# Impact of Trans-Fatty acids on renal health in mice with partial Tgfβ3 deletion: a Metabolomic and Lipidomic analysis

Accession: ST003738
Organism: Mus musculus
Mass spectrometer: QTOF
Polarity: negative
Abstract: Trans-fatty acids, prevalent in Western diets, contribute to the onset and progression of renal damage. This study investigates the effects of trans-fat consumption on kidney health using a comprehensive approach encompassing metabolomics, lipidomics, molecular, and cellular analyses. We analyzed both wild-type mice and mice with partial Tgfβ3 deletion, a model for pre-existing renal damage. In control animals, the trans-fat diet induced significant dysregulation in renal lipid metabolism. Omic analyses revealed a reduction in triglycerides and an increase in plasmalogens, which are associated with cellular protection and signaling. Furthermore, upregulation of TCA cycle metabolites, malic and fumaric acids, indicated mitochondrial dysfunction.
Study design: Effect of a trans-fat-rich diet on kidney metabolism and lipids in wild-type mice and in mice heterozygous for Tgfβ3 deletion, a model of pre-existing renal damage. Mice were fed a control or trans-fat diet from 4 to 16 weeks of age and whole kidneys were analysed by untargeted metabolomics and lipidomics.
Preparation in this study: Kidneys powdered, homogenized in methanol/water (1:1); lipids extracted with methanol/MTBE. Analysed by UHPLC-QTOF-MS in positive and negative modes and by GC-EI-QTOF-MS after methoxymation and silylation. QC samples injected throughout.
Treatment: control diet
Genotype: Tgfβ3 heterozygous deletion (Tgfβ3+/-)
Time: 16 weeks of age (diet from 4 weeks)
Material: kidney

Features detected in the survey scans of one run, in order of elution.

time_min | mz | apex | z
19.56 | 104.929 | 9.6e2 | -
19.60 | 137.900 | 9.4e2 | -
19.60 | 1097.198 | 9.0e2 | -
19.61 | 1114.145 | 1.5e3 | -
19.63 | 804.461 | 2.1e3 | -
19.63 | 794.432 | 2.1e3 | 1
19.66 | 362.942 | 1.2e3 | -
19.66 | 706.635 | 9.3e2 | -
19.66 | 790.480 | 9.1e2 | -
19.68 | 805.464 | 1.2e3 | 1
19.68 | 814.489 | 1.2e3 | 1
19.71 | 94.919 | 1.1e3 | -
19.71 | 1118.137 | 1.1e3 | -
19.76 | 522.965 | 9.4e2 | -
19.76 | 129.867 | 9.2e2 | -
19.80 | 779.569 | 1.3e3 | -
19.80 | 780.577 | 1.0e3 | -
19.81 | 786.528 | 2.1e3 | 1
19.81 | 648.629 | 1.9e3 | -
19.81 | 776.572 | 1.8e3 | 1
19.81 | 762.621 | 1.6e3 | 1
19.81 | 726.660 | 9.3e2 | -
19.83 | 447.975 | 2.0e3 | -
19.83 | 773.496 | 1.2e3 | -
19.83 | 871.691 | 9.2e2 | -
19.83 | 57.951 | 9.1e2 | -
19.83 | 861.539 | 9.0e2 | -
19.86 | 649.634 | 9.6e2 | -
19.88 | 160.989 | 1.7e3 | -
19.90 | 146.961 | 1.4e3 | -
19.93 | 836.546 | 1.1e3 | -
19.96 | 799.669 | 1.1e3 | -
19.96 | 449.971 | 1.0e3 | -
19.96 | 120.938 | 9.2e2 | -
20.01 | 254.936 | 2.3e3 | -
20.01 | 224.965 | 9.7e2 | -
20.03 | 105.014 | 1.1e3 | -
20.05 | 862.700 | 1.5e3 | -
20.05 | 1174.166 | 1.2e3 | 1
20.05 | 1110.175 | 1.1e3 | -
20.05 | 638.956 | 9.7e2 | -
20.05 | 1171.212 | 9.7e2 | 1
20.05 | 624.967 | 9.6e2 | -
20.05 | 818.067 | 9.2e2 | -
20.05 | 1184.192 | 9.0e2 | -
20.10 | 995.664 | 2.4e3 | 1
20.10 | 1063.651 | 1.1e3 | 1
20.10 | 175.961 | 1.0e3 | -
20.10 | 522.970 | 1.0e3 | -
20.20 | 1191.159 | 1.1e3 | -
20.21 | 160.842 | 1.2e3 | -
20.21 | 162.839 | 1.1e3 | -
20.25 | 295.991 | 8.9e2 | -
20.28 | 744.048 | 9.6e2 | -
20.30 | 235.943 | 2.9e3 | -
20.30 | 793.657 | 1.2e3 | -
20.30 | 806.979 | 9.5e2 | -
20.31 | 1190.159 | 1.5e3 | -
20.35 | 1080.721 | 1.8e3 | 1
20.35 | 148.955 | 1.2e3 | -
20.36 | 68.996 | 1.2e3 | -
20.38 | 1004.614 | 1.1e3 | -
20.40 | 255.942 | 9.8e2 | -
20.40 | 365.889 | 9.6e2 | -
20.41 | 740.677 | 1.2e3 | 1
20.41 | 145.897 | 1.1e3 | -
20.41 | 262.859 | 1.0e3 | -
20.45 | 708.651 | 1.2e3 | 1
20.46 | 70.999 | 9.5e2 | -
20.55 | 163.924 | 1.0e3 | -
20.58 | 129.867 | 1.1e3 | -
20.58 | 231.931 | 9.9e2 | -
20.60 | 1176.161 | 1.4e3 | -
20.63 | 188.947 | 9.9e2 | -
20.63 | 328.904 | 9.4e2 | -
20.68 | 235.942 | 3.7e3 | -
20.73 | 115.990 | 9.3e2 | -
20.75 | 114.949 | 1.0e3 | -
20.76 | 270.977 | 9.8e2 | -
20.76 | 142.897 | 9.2e2 | -
20.76 | 151.897 | 9.1e2 | -
20.78 | 289.936 | 9.0e2 | -
20.80 | 522.969 | 1.2e3 | -
20.80 | 165.938 | 9.6e2 | -
20.81 | 1177.160 | 9.9e2 | -
20.85 | 1198.189 | 1.4e3 | -
20.86 | 135.903 | 2.2e3 | -
20.86 | 1201.186 | 9.9e2 | -
20.88 | 188.947 | 1.1e3 | -
20.88 | 105.014 | 9.3e2 | -
20.90 | 722.667 | 2.3e3 | 1
20.95 | 160.977 | 1.9e3 | -
20.95 | 1199.189 | 1.3e3 | 1
20.95 | 231.931 | 1.0e3 | -
20.95 | 330.898 | 8.9e2 | -
20.96 | 1188.165 | 1.3e3 | 1
20.96 | 1263.182 | 8.9e2 | -
20.98 | 204.956 | 1.2e3 | -
21.00 | 806.971 | 9.1e2 | -
21.01 | 301.932 | 9.2e2 | -
21.01 | 439.889 | 8.9e2 | -
21.03 | 180.900 | 1.5e3 | -
21.03 | 180.917 | 1.4e3 | -
21.03 | 163.925 | 1.1e3 | -
21.05 | 213.016 | 9.2e2 | -
21.06 | 365.889 | 9.5e2 | -
21.10 | 86.977 | 1.1e3 | -
21.11 | 160.989 | 2.1e3 | -
21.11 | 166.924 | 1.3e3 | -
21.13 | 806.974 | 9.1e2 | -
21.15 | 178.951 | 1.1e3 | -
21.15 | 202.937 | 9.1e2 | -
21.21 | 412.973 | 8.9e2 | -
21.23 | 114.948 | 9.3e2 | -
21.25 | 160.986 | 2.2e3 | -
21.25 | 440.888 | 1.2e3 | -
21.25 | 158.939 | 9.3e2 | -
21.26 | 204.958 | 1.1e3 | -
21.28 | 98.939 | 1.9e3 | -
21.31 | 160.977 | 1.7e3 | -
21.36 | 262.860 | 1.4e3 | -
21.36 | 99.945 | 1.3e3 | -
21.36 | 1138.920 | 1.2e3 | -
21.36 | 339.988 | 9.2e2 | -
21.38 | 263.870 | 9.3e2 | -
21.40 | 1264.179 | 1.1e3 | -
21.40 | 152.902 | 1.0e3 | -
21.41 | 250.145 | 1.0e3 | -
21.41 | 143.937 | 9.0e2 | -
21.41 | 354.980 | 8.9e2 | -
21.43 | 768.709 | 1.6e3 | 1
21.45 | 670.029 | 9.4e2 | -
21.46 | 146.961 | 1.9e3 | -
21.46 | 135.912 | 1.5e3 | -
21.46 | 180.900 | 1.5e3 | -
21.46 | 134.988 | 1.0e3 | -
21.46 | 1262.184 | 9.5e2 | -
21.46 | 152.900 | 9.3e2 | -
21.48 | 270.979 | 1.0e3 | -
21.50 | 144.943 | 1.1e3 | -
21.50 | 122.932 | 1.0e3 | -
21.50 | 604.982 | 8.9e2 | -
21.53 | 68.996 | 1.3e3 | -
21.56 | 180.914 | 1.5e3 | -
21.60 | 704.977 | 1.5e3 | -
21.60 | 374.955 | 1.3e3 | -
21.65 | 330.896 | 9.3e2 | -
21.66 | 1274.206 | 1.1e3 | 1
21.68 | 160.985 | 2.0e3 | -
21.68 | 135.906 | 1.8e3 | -
21.68 | 318.979 | 1.1e3 | -
21.71 | 99.945 | 1.3e3 | -
21.71 | 406.862 | 1.0e3 | -
21.71 | 1273.208 | 9.6e2 | -
21.71 | 322.893 | 9.2e2 | -
21.75 | 806.976 | 1.1e3 | -
21.76 | 129.937 | 1.3e3 | -
21.78 | 1248.187 | 9.5e2 | -
21.78 | 152.902 | 9.5e2 | -
21.80 | 596.003 | 9.4e2 | -
21.81 | 146.960 | 2.1e3 | -
21.81 | 202.940 | 1.1e3 | -
21.83 | 135.911 | 1.6e3 | -
21.83 | 324.888 | 9.6e2 | -
21.86 | 398.885 | 9.5e2 | -
21.86 | 656.965 | 8.9e2 | -
21.88 | 209.927 | 1.1e3 | -
21.88 | 86.954 | 1.0e3 | -
21.88 | 146.987 | 9.0e2 | -
21.88 | 122.932 | 8.9e2 | -
21.90 | 135.902 | 1.9e3 | -
21.90 | 180.900 | 1.2e3 | -
21.90 | 412.974 | 1.0e3 | -
21.90 | 954.960 | 8.9e2 | -
21.91 | 172.869 | 1.1e3 | -
21.91 | 1024.940 | 9.1e2 | -
21.91 | 250.145 | 8.9e2 | -
21.93 | 204.956 | 1.1e3 | -
21.93 | 225.000 | 9.5e2 | -
21.96 | 94.919 | 9.5e2 | -
21.98 | 796.960 | 1.5e3 | -
22.00 | 157.931 | 1.0e3 | -
22.01 | 178.952 | 1.1e3 | -
22.03 | 147.011 | 9.0e2 | -
22.05 | 204.959 | 9.3e2 | -
22.06 | 411.880 | 9.0e2 | -
22.08 | 680.057 | 9.2e2 | -
22.10 | 202.939 | 1.3e3 | -
22.10 | 828.952 | 9.6e2 | -
22.10 | 1275.205 | 9.0e2 | -
22.13 | 135.906 | 1.9e3 | -
22.13 | 116.986 | 1.5e3 | -
22.15 | 412.973 | 1.3e3 | -
22.16 | 204.956 | 1.1e3 | -
22.16 | 229.916 | 9.9e2 | -
22.18 | 270.981 | 1.3e3 | -
22.20 | 99.945 | 1.4e3 | -
22.20 | 324.885 | 9.2e2 | -
22.20 | 596.007 | 8.9e2 | -
22.21 | 790.957 | 2.0e3 | -
